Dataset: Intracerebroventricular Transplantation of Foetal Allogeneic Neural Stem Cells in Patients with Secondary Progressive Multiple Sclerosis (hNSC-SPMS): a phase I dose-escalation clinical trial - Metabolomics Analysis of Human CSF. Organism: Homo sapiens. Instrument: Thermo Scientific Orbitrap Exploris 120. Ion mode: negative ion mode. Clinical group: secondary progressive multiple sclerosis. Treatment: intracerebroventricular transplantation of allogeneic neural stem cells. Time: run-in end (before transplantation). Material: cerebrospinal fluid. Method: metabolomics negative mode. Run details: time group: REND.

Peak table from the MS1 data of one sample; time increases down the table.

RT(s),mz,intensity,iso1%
177,795.551,6.6e4,-
177,141.017,1.1e6,6
177,685.115,8.7e5,53
177,857.093,5.0e5,-
177,859.091,4.6e5,67
177,858.094,4.5e5,-
177,821.116,4.5e5,69
177,731.067,4.0e5,69
177,423.074,2.1e5,-
177,449.294,1.8e5,-
177,838.161,1.5e5,82
177,884.112,1.4e5,-
177,725.105,1.3e5,-
177,312.099,1.3e5,-
177,886.110,1.1e5,70
177,100.934,1.0e5,-
177,127.897,7.1e4,-
178,511.108,8.1e5,30
178,155.002,5.0e5,-
178,65.015,4.1e5,-
178,87.009,1.9e5,-
178,465.110,7.3e4,-
178,119.933,7.2e4,-
178,811.142,5.9e5,63
178,535.153,4.9e5,36
178,792.576,2.4e5,-
178,538.127,1.3e5,-
178,444.245,8.9e4,-
178,850.490,8.6e4,-
178,639.128,8.1e4,-
178,110.976,6.6e4,-
178,225.008,9.3e4,-
178,655.068,8.3e4,-
178,818.159,6.6e4,-
178,448.064,9.8e4,-
178,425.186,8.9e4,-
178,778.560,7.1e4,-
179,136.863,2.8e5,-
179,653.144,1.7e5,-
179,357.014,1.3e5,-
179,734.174,7.5e4,-
179,445.085,2.9e5,35
179,94.981,1.6e5,-
179,707.076,1.1e5,65
179,519.104,9.8e4,-
179,721.128,1.1e6,51
179,371.066,1.1e6,-
179,748.146,4.2e5,65
179,687.167,3.3e5,-
179,731.157,1.8e5,71
179,387.097,1.3e5,-
179,507.085,9.8e4,-
179,113.989,9.6e4,-
179,372.294,8.6e4,-
179,956.121,8.4e4,-
179,804.086,7.9e4,-
179,645.130,6.8e4,-
179,463.096,6.4e4,-
179,415.307,1.2e6,25
179,391.262,4.8e5,31
179,372.065,2.3e5,-
179,748.191,1.6e5,-
179,505.051,9.3e4,-
179,431.069,8.2e4,-
179,803.086,7.4e4,-
180,209.013,2.2e5,-
180,953.123,1.8e5,83
180,654.144,1.0e5,61
180,474.388,7.1e4,-
180,267.233,4.9e5,27
180,688.167,1.6e5,-
180,214.859,7.0e4,-
180,868.607,6.6e4,-
180,801.108,4.2e5,78
180,401.291,2.0e5,39
180,343.171,9.0e4,-
180,140.986,8.5e4,-
180,119.947,6.9e4,-
181,726.178,1.6e5,67
181,773.204,1.5e5,-
181,366.222,6.6e4,-
181,598.117,1.6e5,-
181,160.937,1.4e5,-
181,222.125,6.9e4,-
181,403.306,7.9e5,30
181,379.262,3.4e5,-
181,168.989,1.0e5,-
181,857.093,4.2e5,-
181,859.091,3.9e5,56
181,884.113,1.3e5,-
181,795.147,8.0e4,-
181,329.288,7.9e4,-
181,92.928,6.7e4,-
181,869.163,6.5e4,-
182,539.093,4.7e5,-
182,603.086,3.6e5,42
182,304.964,3.2e5,-
182,453.037,1.6e5,-
182,255.088,8.8e4,-
183,509.064,1.0e6,38
183,671.154,8.4e5,59
183,567.088,7.8e5,24
183,725.126,3.9e5,-
183,727.074,3.6e5,48
183,750.127,3.3e5,61
183,745.117,3.0e5,61
183,540.094,2.9e5,-
183,437.025,2.9e5,-
183,599.060,2.6e5,-
183,655.068,2.2e5,-
183,701.165,2.1e5,57
183,600.061,1.9e5,-
183,564.089,1.9e5,-
183,541.090,1.8e5,-
183,885.113,1.7e5,-
183,527.074,1.7e5,-
183,805.066,1.5e5,-
183,579.041,1.4e5,-
183,599.114,1.4e5,-
183,93.021,1.4e5,-
183,701.147,1.3e5,-
183,873.143,1.3e5,-
183,807.065,1.2e5,-
183,715.143,1.0e5,-
183,727.124,9.1e4,-
183,160.911,6.4e4,-
183,599.078,5.4e5,37
184,789.145,1.3e6,64
184,806.134,9.7e5,62
184,821.117,3.9e5,72
184,661.125,2.5e5,62
184,893.101,9.1e4,-
184,713.111,7.3e4,-
184,665.120,6.8e4,-
184,895.100,6.6e4,-
184,707.077,3.7e5,49
184,917.059,1.4e5,-
184,535.153,1.3e5,-
184,734.095,1.3e5,-
184,919.058,1.3e5,49
184,775.165,1.2e5,-
184,377.299,9.8e4,-
184,759.170,9.6e4,-
184,465.144,7.3e4,-
184,884.082,6.8e4,-
184,811.143,1.0e6,68
184,795.147,3.6e5,-
184,579.070,2.4e5,57
184,881.083,2.3e5,76
184,838.161,2.0e5,80
184,799.143,1.1e5,-
184,868.188,6.5e4,-
185,669.121,8.4e5,62
185,121.030,8.0e4,-
185,431.033,1.6e5,-
185,869.164,1.4e5,75
185,66.010,9.3e4,-
185,135.043,8.1e4,-
185,653.088,7.9e4,-
185,797.145,3.0e5,53
185,796.148,2.2e5,-
185,160.937,1.6e5,-
185,253.217,1.4e5,-
185,581.068,9.2e4,-
185,760.171,8.4e4,-
185,329.288,7.3e4,-
185,822.167,6.6e4,-
185,391.315,5.6e5,12
185,633.076,1.2e5,-
185,830.592,9.7e4,-
185,703.118,7.1e4,-
185,349.055,6.9e4,-
186,523.062,2.1e5,39
186,446.139,1.1e5,-
186,140.986,7.1e4,-
186,125.900,1.3e5,-
186,871.165,1.0e5,82
186,793.579,9.0e4,-
186,523.133,1.9e5,-
186,745.118,1.8e5,68
186,505.051,1.3e5,-
186,465.307,9.8e4,-
186,485.271,9.6e4,-
186,806.106,7.1e4,-
186,237.099,6.4e4,-
187,857.093,1.2e6,73
187,821.116,6.6e5,64
187,89.024,4.4e5,-
187,884.112,2.3e5,67
187,242.176,2.0e5,-
187,473.385,1.9e5,39
187,412.343,1.7e5,-
187,388.299,1.5e5,-
187,781.095,1.2e5,41
187,163.040,8.0e4,-
187,939.053,7.6e4,-
187,78.919,5.3e5,-
187,445.139,4.6e5,-
187,116.972,1.3e5,-
187,421.095,1.0e5,-
187,505.106,9.9e4,-
187,385.118,3.5e5,38
187,241.039,1.5e5,-
187,300.026,1.4e5,-
187,301.023,1.3e5,-
187,129.056,1.2e5,-
187,463.096,7.0e4,-
187,445.085,9.7e5,30
187,299.026,7.0e5,-
187,374.044,3.5e5,14
187,375.042,2.9e5,-
187,491.359,2.2e5,33
187,467.314,1.3e5,-
187,481.061,1.0e5,-
187,535.413,9.2e4,-
187,284.268,7.5e4,-
187,128.035,6.8e4,-
188,551.130,6.0e5,36
188,614.125,5.5e5,44
188,521.101,2.3e5,32
188,519.104,1.8e5,39
188,277.184,1.2e5,-
188,179.035,9.8e4,-
188,94.925,6.4e4,-
188,78.919,4.3e5,-
188,147.959,1.3e5,-
188,389.040,1.9e5,-
188,447.064,1.2e5,48
188,599.526,1.1e5,-
188,377.299,9.3e4,-
188,617.123,7.0e4,-
188,595.102,1.2e6,40
188,160.937,2.0e5,-
188,180.034,1.3e5,-
188,313.192,1.3e5,-
188,871.143,1.2e5,71
188,723.125,9.9e4,-
188,613.560,8.7e4,-
188,800.069,8.4e4,-
188,799.069,8.3e4,-
188,153.869,8.2e4,-
188,767.043,6.7e4,-
189,631.078,9.9e5,50
189,417.341,6.2e5,24
189,126.965,6.1e5,-
189,729.626,5.0e5,65
189,275.054,4.1e5,-
189,495.318,3.2e5,22
189,658.097,2.3e5,44
189,524.112,2.3e5,-
189,561.438,2.2e5,-
189,277.051,2.2e5,-
189,536.381,1.8e5,47
189,717.356,1.8e5,47
189,169.834,1.2e5,-
189,721.128,1.1e5,-
189,167.837,9.6e4,-
189,722.129,8.8e4,-
189,785.072,7.1e4,-
189,874.143,6.4e4,-
189,511.473,6.4e5,34
189,337.236,4.3e5,18
189,161.914,2.5e5,-
189,301.238,2.0e5,-
189,533.455,1.9e5,-
189,323.220,1.1e5,-
189,534.459,1.1e5,-
189,201.957,1.1e5,-
189,291.210,7.9e4,-
189,395.151,7.0e4,-
189,793.374,1.0e5,-
189,717.105,3.8e5,54
189,927.340,2.5e5,-
189,928.341,2.4e5,66
189,311.296,2.3e5,24
189,160.937,1.7e5,-
189,883.082,1.0e5,66
189,917.059,8.5e4,-
189,783.073,6.7e4,-
190,734.096,1.0e6,56
190,141.017,8.9e5,-
190,731.121,8.5e5,70
190,789.036,5.4e5,57
190,792.033,1.2e5,125
190,103.004,1.0e5,-
190,882.083,8.1e4,-
190,241.217,8.0e4,-
190,93.020,1.2e5,-
190,115.040,7.6e4,-
190,306.201,7.4e4,-
190,242.176,2.1e5,-
190,157.123,1.2e5,-
190,298.156,9.4e4,-
190,342.178,8.3e4,-
190,149.061,6.5e4,-
191,955.121,8.5e4,-
191,136.863,2.7e5,-
191,115.004,9.7e4,-
191,103.040,8.8e4,-
191,445.085,1.3e6,29
191,91.022,6.0e5,-
191,581.140,5.2e5,48
191,598.131,4.8e5,41
191,575.105,4.4e5,36
191,371.066,3.7e5,-
191,141.017,8.8e5,-
191,893.156,6.2e5,-
191,929.133,5.8e5,77
191,894.157,5.7e5,-
191,895.155,5.2e5,49
191,93.021,1.5e5,-
191,956.151,1.3e5,94
192,595.102,3.9e5,47
192,781.095,3.2e5,66
192,611.544,3.0e5,41
192,655.069,1.8e5,54
192,363.252,7.4e4,-
192,377.236,1.3e5,-
192,808.114,1.2e5,49
192,316.075,7.2e4,-
192,745.118,4.0e5,58
192,337.311,1.4e5,-
192,897.152,1.3e5,-
192,806.104,7.1e4,-
192,373.045,1.1e6,-
192,631.078,1.1e6,46
192,365.218,6.7e5,20
192,221.121,6.1e5,14
192,305.197,5.8e5,-
192,341.174,4.9e5,-
192,89.024,3.6e5,-
192,374.044,2.9e5,-
192,593.373,2.1e5,38
192,818.592,2.1e5,-
192,641.107,1.9e5,43
192,635.072,1.8e5,-
192,375.042,1.7e5,21
192,351.203,1.6e5,-
192,449.294,1.3e5,-
192,340.203,1.3e5,-
192,701.594,1.2e5,-
192,464.113,1.1e5,-
192,393.296,1.0e5,-
192,645.130,9.2e4,-
192,871.145,9.0e4,70
192,171.103,9.0e4,-
192,875.143,8.3e4,-
192,372.066,7.9e4,-
192,821.566,7.6e4,-
192,372.294,7.4e4,-
192,279.164,7.1e4,-
192,578.141,7.0e4,-
192,670.120,6.8e4,-
193,78.919,5.4e5,-
193,655.123,5.4e5,61
193,136.863,2.5e5,-
193,343.171,2.1e5,-
193,822.117,1.3e5,-
193,583.137,1.2e5,36
193,658.098,1.0e5,-
193,874.143,6.8e4,-
193,817.158,6.5e4,-
193,884.112,7.2e4,85
193,857.093,3.4e5,75
193,685.115,2.4e5,55
193,92.928,8.1e4,-
194,425.185,1.3e5,-
194,126.936,8.7e4,-
194,241.072,7.7e4,-
194,660.136,7.6e4,-
194,136.892,8.9e5,-
194,135.895,3.4e5,-
194,873.143,6.5e4,-
194,137.892,1.2e5,-
194,768.531,8.6e4,-
194,365.088,7.6e4,-
194,400.307,9.5e5,23
194,587.339,4.6e5,29
194,613.541,3.5e5,42
194,639.557,3.1e5,40
194,677.550,1.9e5,64
194,441.263,1.5e5,-
194,794.547,1.3e5,-
194,443.242,1.1e5,-
194,477.289,1.0e5,-
194,611.384,1.0e5,-
194,617.482,9.6e4,-
194,569.329,9.6e4,-
194,702.597,8.7e4,-
194,269.249,6.6e4,-
195,730.069,7.4e5,-
195,509.064,4.5e5,24
195,845.611,1.5e5,-
195,455.232,1.2e5,-
195,746.138,1.2e5,-
195,641.572,1.1e5,-
195,437.025,9.8e4,-
195,172.958,9.6e4,-
195,534.354,9.5e4,-
195,614.359,8.1e4,-
